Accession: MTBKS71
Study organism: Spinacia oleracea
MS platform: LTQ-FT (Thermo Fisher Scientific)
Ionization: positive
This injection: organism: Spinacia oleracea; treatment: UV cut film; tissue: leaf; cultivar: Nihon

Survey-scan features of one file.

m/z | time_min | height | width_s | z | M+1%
460.711 | 45.40 | 8.5e3 | 28 | - | -
921.411 | 45.43 | 9.9e3 | 19 | - | -
394.899 | 45.43 | 9.3e3 | 25 | - | -
541.616 | 45.43 | 8.7e3 | 34 | - | -
853.141 | 45.56 | 1.6e4 | 11 | - | -
691.046 | 45.62 | 1.8e4 | 8 | - | -
614.263 | 45.62 | 1.8e4 | 12 | - | -
552.839 | 45.62 | 1.5e4 | 17 | - | -
1287.707 | 45.62 | 9.9e3 | 79 | 1 | 53
691.072 | 45.65 | 2.1e4 | 30 | - | -
1105.696 | 45.65 | 1.3e4 | 15 | - | -
502.603 | 45.65 | 1.2e4 | 41 | - | -
506.325 | 45.65 | 1.1e4 | 13 | - | -
460.720 | 45.65 | 1.1e4 | 43 | - | -
1146.758 | 45.65 | 9.1e3 | 111 | - | -
335.258 | 45.65 | 8.5e3 | 15 | - | -
236.184 | 45.69 | 2.5e4 | 21 | - | -
1279.713 | 45.69 | 2.1e4 | 77 | - | -
614.288 | 45.69 | 1.9e4 | 30 | - | -
552.861 | 45.69 | 1.6e4 | 35 | - | -
921.420 | 45.69 | 1.3e4 | 15 | - | -
1382.101 | 45.69 | 1.3e4 | 17 | - | -
308.001 | 45.72 | 2.4e4 | 13 | - | -
1280.215 | 45.75 | 1.5e4 | 52 | - | -
975.547 | 45.75 | 1.2e4 | 82 | - | -
691.081 | 45.78 | 2.5e4 | 16 | - | -
614.296 | 45.78 | 2.3e4 | 11 | - | -
789.803 | 45.78 | 2.0e4 | 14 | - | -
552.869 | 45.78 | 1.9e4 | 16 | - | -
959.574 | 45.78 | 1.9e4 | 77 | - | -
394.909 | 45.78 | 1.5e4 | 20 | - | -
425.284 | 45.78 | 1.5e4 | 22 | - | -
1382.118 | 45.78 | 1.4e4 | 18 | - | -
460.726 | 45.78 | 1.4e4 | 16 | - | -
502.609 | 45.78 | 1.4e4 | 16 | - | -
1007.645 | 45.78 | 1.3e4 | 73 | - | -
306.741 | 45.78 | 1.2e4 | 21 | - | -
381.036 | 45.78 | 1.1e4 | 176 | - | -
1021.661 | 45.78 | 9.8e3 | 56 | - | -
350.117 | 45.81 | 1.7e4 | 16 | - | -
378.030 | 45.81 | 9.0e3 | 22 | - | -
954.575 | 45.81 | 8.5e3 | 73 | 1 | 58
368.580 | 45.81 | 8.4e3 | 16 | - | -
595.474 | 45.84 | 2.1e4 | 54 | - | -
1278.711 | 45.84 | 1.8e4 | 81 | 2 | 158
784.479 | 45.84 | 1.3e4 | 19 | 1 | 36
853.811 | 45.84 | 1.1e4 | 19 | - | -
621.273 | 45.84 | 1.0e4 | 30 | 1 | 52
968.635 | 45.84 | 8.4e3 | 37 | - | -
732.612 | 45.87 | 2.1e4 | 269 | - | -
853.477 | 45.87 | 1.7e4 | 33 | - | -
655.514 | 45.87 | 1.4e4 | 59 | - | -
1008.649 | 45.87 | 8.3e3 | 61 | - | -
1103.706 | 45.90 | 2.6e4 | 1285 | - | -
782.572 | 45.90 | 2.4e4 | 313 | 1 | 45
306.741 | 45.90 | 1.5e4 | 37 | - | -
335.259 | 45.90 | 1.3e4 | 44 | - | -
462.395 | 45.90 | 1.1e4 | 47 | - | -
794.608 | 45.90 | 9.4e3 | 61 | - | -
1166.006 | 45.90 | 8.1e3 | 16 | - | -
956.625 | 45.93 | 2.6e4 | 73 | - | -
204.498 | 45.93 | 1.3e4 | 48 | - | -
758.531 | 45.93 | 1.0e4 | 54 | - | -
758.562 | 45.93 | 1.0e4 | 44 | - | -
654.511 | 45.95 | 3.0e4 | 63 | - | -
236.184 | 45.95 | 2.5e4 | 58 | - | -
1120.734 | 45.95 | 2.1e4 | 148 | 1 | 34
496.341 | 45.95 | 1.0e4 | 16 | - | -
460.706 | 45.95 | 8.6e3 | 12 | - | -
691.060 | 45.98 | 2.6e4 | 14 | - | -
394.897 | 45.98 | 1.5e4 | 14 | - | -
552.843 | 45.98 | 1.4e4 | 10 | - | -
1105.685 | 45.98 | 1.3e4 | 14 | - | -
937.551 | 45.98 | 1.3e4 | 56 | 1 | 55
1165.672 | 45.98 | 1.2e4 | 10 | - | -
425.270 | 45.98 | 1.0e4 | 12 | - | -
502.586 | 45.98 | 9.9e3 | 12 | - | -
368.573 | 45.98 | 9.8e3 | 17 | - | -
394.893 | 45.98 | 9.3e3 | 14 | - | -
760.561 | 45.98 | 8.3e3 | 71 | - | -
757.528 | 46.01 | 2.2e4 | 52 | - | -
762.594 | 46.01 | 2.1e4 | 90 | - | -
853.143 | 46.01 | 1.8e4 | 52 | 1 | 23
691.045 | 46.01 | 1.5e4 | 9 | - | -
614.267 | 46.01 | 1.5e4 | 10 | - | -
789.762 | 46.01 | 1.3e4 | 7 | - | -
1286.704 | 46.01 | 1.2e4 | 79 | - | -
596.477 | 46.01 | 1.0e4 | 28 | - | -
613.468 | 46.04 | 2.5e4 | 52 | 1 | 45
541.282 | 46.04 | 1.8e4 | 25 | - | -
788.622 | 46.04 | 1.8e4 | 61 | 1 | 72
786.575 | 46.04 | 1.4e4 | 114 | - | -
1382.081 | 46.04 | 1.3e4 | 15 | - | -
1261.700 | 46.04 | 1.1e4 | 42 | - | -
311.995 | 46.04 | 1.0e4 | 53 | - | -
551.353 | 46.04 | 8.5e3 | 12 | - | -
614.281 | 46.07 | 2.4e4 | 23 | - | -
552.854 | 46.07 | 2.0e4 | 19 | - | -
502.596 | 46.07 | 1.5e4 | 14 | - | -
758.562 | 46.07 | 8.5e3 | 32 | - | -
1104.709 | 46.07 | 8.0e3 | 81 | - | -
789.786 | 46.10 | 1.6e4 | 14 | - | -
460.714 | 46.10 | 1.5e4 | 14 | - | -
394.900 | 46.10 | 1.5e4 | 10 | - | -
852.809 | 46.10 | 1.4e4 | 44 | - | -
541.282 | 46.10 | 1.4e4 | 49 | - | -
425.276 | 46.10 | 1.3e4 | 12 | - | -
921.408 | 46.10 | 1.3e4 | 17 | - | -
614.300 | 46.15 | 2.1e4 | 25 | - | -
1134.750 | 46.15 | 1.2e4 | 329 | - | -
502.614 | 46.15 | 1.1e4 | 14 | - | -
691.083 | 46.18 | 2.0e4 | 23 | - | -
394.911 | 46.18 | 1.2e4 | 21 | - | -
1022.664 | 46.18 | 9.0e3 | 23 | - | -
940.600 | 46.18 | 8.6e3 | 54 | - | -
552.882 | 46.21 | 1.6e4 | 7 | - | -
394.920 | 46.21 | 1.2e4 | 7 | - | -
460.738 | 46.21 | 1.1e4 | 7 | - | -
614.289 | 46.27 | 1.6e4 | 20 | - | -
381.036 | 46.27 | 9.9e3 | 53 | - | -
394.906 | 46.27 | 9.2e3 | 16 | - | -
425.282 | 46.27 | 8.8e3 | 18 | - | -
460.729 | 46.30 | 1.1e4 | 27 | - | -
921.427 | 46.30 | 1.1e4 | 14 | - | -
308.001 | 46.33 | 2.4e4 | 64 | - | -
338.342 | 46.36 | 3.2e4 | 62 | 1 | 24
552.854 | 46.36 | 1.0e4 | 15 | - | -
789.806 | 46.39 | 1.5e4 | 22 | - | -
960.578 | 46.39 | 1.1e4 | 69 | - | -
425.288 | 46.39 | 1.0e4 | 22 | - | -
483.273 | 46.48 | 1.4e4 | 30 | 1 | 23
552.888 | 46.52 | 1.5e4 | 13 | - | -
789.835 | 46.52 | 1.5e4 | 10 | - | -
394.925 | 46.52 | 1.1e4 | 12 | - | -
502.626 | 46.52 | 1.1e4 | 13 | - | -
309.998 | 46.55 | 2.2e4 | 107 | - | -
614.314 | 46.55 | 1.8e4 | 12 | - | -
789.823 | 46.55 | 1.4e4 | 27 | - | -
394.920 | 46.55 | 1.1e4 | 13 | - | -
460.739 | 46.55 | 1.1e4 | 25 | - | -
350.117 | 46.61 | 1.8e4 | 51 | - | -
691.091 | 46.65 | 1.6e4 | 13 | - | -
1382.128 | 46.65 | 9.4e3 | 10 | - | -
921.444 | 46.65 | 8.6e3 | 10 | - | -
614.306 | 46.68 | 1.5e4 | 13 | - | -
552.877 | 46.68 | 1.3e4 | 17 | - | -
394.915 | 46.68 | 9.6e3 | 10 | - | -
615.405 | 46.68 | 8.9e3 | 59 | 1 | 27
502.618 | 46.68 | 8.9e3 | 35 | - | -
541.282 | 46.74 | 1.9e4 | 57 | - | -
599.411 | 46.74 | 1.1e4 | 78 | 1 | 29
921.454 | 46.77 | 9.1e3 | 19 | - | -
753.553 | 46.80 | 2.6e4 | 65 | - | -
614.284 | 46.84 | 2.0e4 | 15 | - | -
394.902 | 46.84 | 1.1e4 | 17 | - | -
502.598 | 46.84 | 1.1e4 | 13 | - | -
425.276 | 46.84 | 1.1e4 | 11 | - | -
368.574 | 46.84 | 8.2e3 | 17 | - | -
614.312 | 46.87 | 1.5e4 | 23 | - | -
552.882 | 46.87 | 1.3e4 | 17 | - | -
308.001 | 46.90 | 1.9e4 | 8 | - | -
425.286 | 46.90 | 1.0e4 | 21 | - | -
915.606 | 46.96 | 1.7e4 | 63 | 1 | 62
614.293 | 46.96 | 1.6e4 | 15 | - | -
350.117 | 46.96 | 1.5e4 | 10 | - | -
754.557 | 46.96 | 1.4e4 | 50 | 1 | 35
921.426 | 46.96 | 9.9e3 | 10 | - | -
460.723 | 46.96 | 9.5e3 | 19 | - | -
592.503 | 46.99 | 1.4e4 | 48 | - | -
789.796 | 47.09 | 1.7e4 | 58 | - | -
614.301 | 47.09 | 1.6e4 | 25 | - | -
552.870 | 47.09 | 1.4e4 | 8 | - | -
502.609 | 47.09 | 1.0e4 | 17 | - | -
921.435 | 47.09 | 9.6e3 | 13 | - | -
394.911 | 47.09 | 9.4e3 | 13 | - | -
460.728 | 47.09 | 8.8e3 | 13 | - | -
236.184 | 47.13 | 2.5e4 | 13 | - | -
308.001 | 47.15 | 2.5e4 | 31 | 1 | 14
617.421 | 47.15 | 2.3e4 | 48 | - | -
614.279 | 47.15 | 2.0e4 | 7 | - | -
691.062 | 47.15 | 1.8e4 | 7 | - | -
552.854 | 47.15 | 1.6e4 | 7 | - | -
460.713 | 47.15 | 1.1e4 | 6 | - | -
921.406 | 47.15 | 1.0e4 | 11 | - | -
1105.678 | 47.15 | 9.8e3 | 13 | - | -
635.432 | 47.18 | 2.6e4 | 23 | 1 | 35
789.785 | 47.18 | 1.0e4 | 13 | - | -
810.592 | 47.18 | 9.8e3 | 13 | - | -
311.995 | 47.22 | 9.5e3 | 44 | - | -
460.730 | 47.22 | 9.5e3 | 23 | - | -
579.285 | 47.22 | 9.4e3 | 27 | - | -
541.614 | 47.22 | 9.1e3 | 19 | - | -
236.184 | 47.25 | 2.3e4 | 40 | - | -
583.416 | 47.25 | 2.1e4 | 13 | 1 | 38
739.513 | 47.25 | 2.0e4 | 61 | 1 | 21
618.425 | 47.25 | 8.8e3 | 50 | - | -
691.092 | 47.28 | 1.5e4 | 17 | - | -
552.877 | 47.28 | 1.3e4 | 17 | - | -
425.293 | 47.28 | 8.2e3 | 33 | - | -
551.353 | 47.31 | 1.1e4 | 42 | - | -
